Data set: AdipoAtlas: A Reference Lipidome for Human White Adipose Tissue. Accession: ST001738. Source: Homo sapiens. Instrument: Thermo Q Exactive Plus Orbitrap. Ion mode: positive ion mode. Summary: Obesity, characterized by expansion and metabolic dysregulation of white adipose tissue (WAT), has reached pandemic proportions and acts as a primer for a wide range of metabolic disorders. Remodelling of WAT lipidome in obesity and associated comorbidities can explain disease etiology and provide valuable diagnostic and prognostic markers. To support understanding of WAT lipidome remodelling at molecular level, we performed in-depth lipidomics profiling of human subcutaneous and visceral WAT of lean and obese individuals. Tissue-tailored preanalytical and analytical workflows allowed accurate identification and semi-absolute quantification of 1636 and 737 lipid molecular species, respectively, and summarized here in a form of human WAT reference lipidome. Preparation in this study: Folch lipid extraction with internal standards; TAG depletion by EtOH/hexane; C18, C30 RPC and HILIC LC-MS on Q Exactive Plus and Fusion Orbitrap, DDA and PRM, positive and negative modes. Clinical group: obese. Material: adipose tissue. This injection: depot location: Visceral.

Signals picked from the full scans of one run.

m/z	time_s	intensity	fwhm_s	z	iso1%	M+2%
372.275	43	7.8e5	8	-	-	-
351.156	43	7.7e5	3	-	-	-
378.322	43	7.6e5	3	-	-	-
169.145	43	7.3e5	2	-	-	-
466.338	43	7.3e5	3	-	-	-
267.160	43	7.1e5	3	-	-	-
155.129	43	7.1e5	3	-	-	-
333.264	43	7.0e5	3	-	-	-
517.291	43	7.0e5	4	-	-	-
227.128	43	6.5e5	4	-	-	-
158.093	43	6.4e5	6	-	-	-
156.113	43	6.3e5	6	-	-	-
490.280	43	6.3e5	2	-	-	-
480.426	43	6.1e5	4	-	-	-
620.598	43	5.7e5	7	-	-	-
466.411	43	5.5e5	5	-	-	-
293.196	43	5.2e5	4	-	-	-
197.117	43	5.0e5	7	-	-	-
237.149	43	4.9e5	12	-	-	-
270.243	44	3.3e6	8	-	-	-
385.347	44	3.2e6	11	1	26	-
464.447	44	3.1e6	2	1	30	-
211.169	44	3.0e6	10	-	-	-
556.530	44	2.8e6	5	1	39	-
336.311	44	2.6e6	3	-	-	-
286.144	44	2.6e6	3	-	-	-
219.095	44	2.6e6	3	-	-	-
410.348	44	2.4e6	5	-	-	-
308.280	44	2.3e6	3	-	-	-
538.520	44	2.2e6	4	1	40	-
164.040	44	2.2e6	2	-	-	-
444.384	44	2.1e6	3	-	-	-
227.212	44	2.0e6	10	-	-	-
227.164	44	2.0e6	6	-	-	-
291.253	44	2.0e6	3	-	-	-
193.159	44	2.0e6	7	-	-	-
239.085	44	1.9e6	3	-	-	-
299.121	44	1.9e6	3	-	-	-
179.091	44	1.9e6	5	-	-	-
352.306	44	1.8e6	3	-	-	-
247.227	44	1.8e6	3	-	-	-
366.321	44	1.7e6	4	-	-	-
183.102	44	1.7e6	7	-	-	-
240.144	44	1.7e6	6	-	-	-
466.374	44	1.7e6	3	-	-	-
256.227	44	1.7e6	9	-	-	-
336.326	44	1.6e6	4	-	-	-
244.191	44	1.6e6	5	-	-	-
319.284	44	1.6e6	2	-	-	-
377.326	44	1.5e6	3	-	-	-
249.206	44	1.5e6	3	-	-	-
350.290	44	1.5e6	2	-	-	-
439.382	44	1.4e6	5	-	-	-
221.074	44	1.4e6	6	-	-	-
251.149	44	1.4e6	5	-	-	-
422.348	44	1.4e6	3	-	-	-
550.520	44	1.4e6	10	-	-	-
211.133	44	1.3e6	10	-	-	-
163.075	44	1.3e6	3	-	-	-
227.201	44	1.3e6	3	-	-	-
458.348	44	1.3e6	3	-	-	-
310.311	44	1.3e6	5	-	-	-
646.613	44	1.3e6	3	-	-	-
275.258	44	1.2e6	3	-	-	-
311.197	44	1.2e6	5	-	-	-
306.243	44	1.2e6	5	-	-	-
252.217	44	1.2e6	5	-	-	-
414.322	44	1.2e6	2	-	-	-
354.337	44	1.1e6	3	-	-	-
648.629	44	1.1e6	9	-	-	-
281.138	44	1.1e6	3	-	-	-
419.352	44	1.0e6	2	-	-	-
172.097	44	1.0e6	6	-	-	-
309.227	44	1.0e6	9	-	-	-
305.269	44	9.8e5	3	-	-	-
322.295	44	9.8e5	3	-	-	-
520.509	44	9.5e5	3	-	-	-
175.148	44	9.5e5	15	-	-	-
153.102	44	9.0e5	8	-	-	-
225.149	44	8.8e5	9	-	-	-
675.676	44	8.8e5	3	-	-	-
284.295	44	8.6e5	3	-	-	-
364.342	44	8.6e5	2	-	-	-
235.169	44	8.5e5	8	-	-	-
225.196	44	8.1e5	6	-	-	-
169.122	44	8.1e5	11	-	-	-
251.164	44	7.9e5	12	-	-	-
167.118	44	7.8e5	15	-	-	-
200.201	44	7.7e5	9	-	-	-
296.243	44	7.6e5	5	-	-	-
376.306	44	7.4e5	2	-	-	-
237.133	44	7.4e5	5	-	-	-
211.054	44	7.3e5	5	-	-	-
200.165	44	7.1e5	11	-	-	-
377.290	44	7.1e5	2	-	-	-
225.160	44	7.0e5	6	-	-	-
180.059	44	6.9e5	8	-	-	-
370.295	44	6.5e5	2	-	-	-
239.164	44	6.5e5	12	-	-	-
266.129	44	6.2e5	4	-	-	-
344.243	44	6.1e5	4	-	-	-
153.091	44	6.1e5	11	-	-	-
279.217	44	5.9e5	6	-	-	-
213.149	44	5.4e5	3	-	-	-
256.264	44	5.2e5	7	-	-	-
312.326	44	5.2e5	3	-	-	-
206.077	44	5.0e5	4	-	-	-
255.196	44	4.9e5	8	-	-	-
152.071	44	3.2e6	8	-	-	-
165.114	44	1.0e6	3	-	-	-
300.199	44	9.8e5	4	-	-	-
280.264	44	8.0e5	12	-	-	-
151.098	44	6.4e5	4	-	-	-
197.154	44	6.4e5	12	-	-	-
583.378	44	5.9e5	4	-	-	-
253.144	44	5.0e5	9	-	-	-
196.118	45	8.3e5	4	-	-	-
209.074	45	7.6e5	5	-	-	-
244.206	45	5.3e5	4	-	-	-
193.144	45	2.3e6	6	-	-	-
568.530	45	1.3e6	10	-	-	-
178.107	45	6.9e5	5	-	-	-
271.246	45	5.8e5	9	-	-	-
254.160	46	7.4e5	10	-	-	-
244.227	46	5.9e5	7	-	-	-
429.319	46	3.8e6	2	-	-	-
437.194	46	3.6e6	2	-	-	-
482.369	46	3.5e6	5	1	24	-
443.298	46	2.2e6	2	-	-	-
273.167	46	1.9e6	3	-	-	-
496.421	46	1.7e6	5	1	28	-
396.332	46	1.6e6	5	1	23	-
250.178	46	1.5e6	9	-	-	-
362.226	46	1.5e6	5	-	-	-
554.427	46	1.5e6	5	1	25	-
245.100	46	1.5e6	2	-	-	-
295.175	46	1.5e6	8	-	-	-
452.395	46	1.4e6	6	-	-	-
215.126	46	1.3e6	5	-	-	-
562.326	46	1.3e6	3	-	-	-
310.235	46	1.3e6	10	-	-	-
510.401	46	1.2e6	5	-	-	-
231.120	46	1.1e6	7	-	-	-
502.374	46	1.1e6	6	-	-	-
509.468	46	8.7e5	7	-	-	-
510.437	46	8.4e5	2	-	-	-
264.175	46	7.4e5	4	-	-	-
726.497	46	7.3e5	10	-	-	-
268.212	46	7.0e5	5	-	-	-
568.479	46	6.1e5	6	-	-	-
582.458	46	6.0e5	4	-	-	-
495.452	46	5.8e5	3	-	-	-
524.452	46	5.6e5	5	-	-	-
454.374	47	3.6e6	4	1	19	-
440.359	47	2.7e6	6	1	26	-
606.352	47	1.2e6	5	-	-	-
384.082	47	9.9e5	7	-	-	-
288.253	47	9.1e5	11	-	-	-
294.279	47	7.4e5	8	-	-	-
326.305	47	5.3e5	7	-	-	-
610.416	47	5.1e5	7	-	-	-
216.196	47	2.8e6	8	-	-	-
351.578	47	6.0e5	8	-	-	-
198.149	48	7.1e5	9	-	-	-
240.196	48	5.8e5	9	-	-	-
532.384	49	8.1e5	5	-	-	-
159.077	49	7.7e5	9	-	-	-
256.851	49	6.7e5	8	-	-	-
554.463	49	5.1e5	5	-	-	-
626.499	49	1.9e6	5	1	44	-
540.447	49	1.8e6	6	1	34	-
598.453	49	1.8e6	5	1	30	-
310.274	49	1.7e6	8	-	-	-
546.400	49	1.7e6	6	1	42	-
547.281	49	1.7e6	6	1	28	-
324.290	49	1.4e6	8	-	-	-
437.374	49	1.1e6	7	-	-	-
654.442	49	1.1e6	7	1	38	-
626.484	49	7.0e5	4	-	-	-
404.350	49	6.0e5	5	-	-	-
328.285	49	5.8e5	6	-	-	-
264.269	49	5.6e5	6	-	-	-
445.636	49	5.1e5	7	-	-	-
484.385	50	3.2e6	5	1	29	-
355.213	50	3.1e6	6	1	23	-
346.223	50	2.6e6	7	1	26	-
610.541	50	2.5e6	6	-	-	-
159.124	50	2.5e6	6	-	-	-
590.427	50	2.5e6	4	1	35	-
612.557	50	2.3e6	8	1	39	-
384.772	50	2.1e6	6	-	-	-
330.300	50	1.9e6	7	1	25	-
191.023	50	1.9e6	11	-	-	-
212.165	50	1.8e6	5	-	-	-
226.165	50	1.8e6	8	-	-	-
219.174	50	1.6e6	10	-	-	-
169.076	50	1.5e6	6	-	-	-
584.525	50	1.5e6	7	-	-	-
193.986	50	1.3e6	11	-	-	-
193.097	50	1.3e6	9	-	-	-
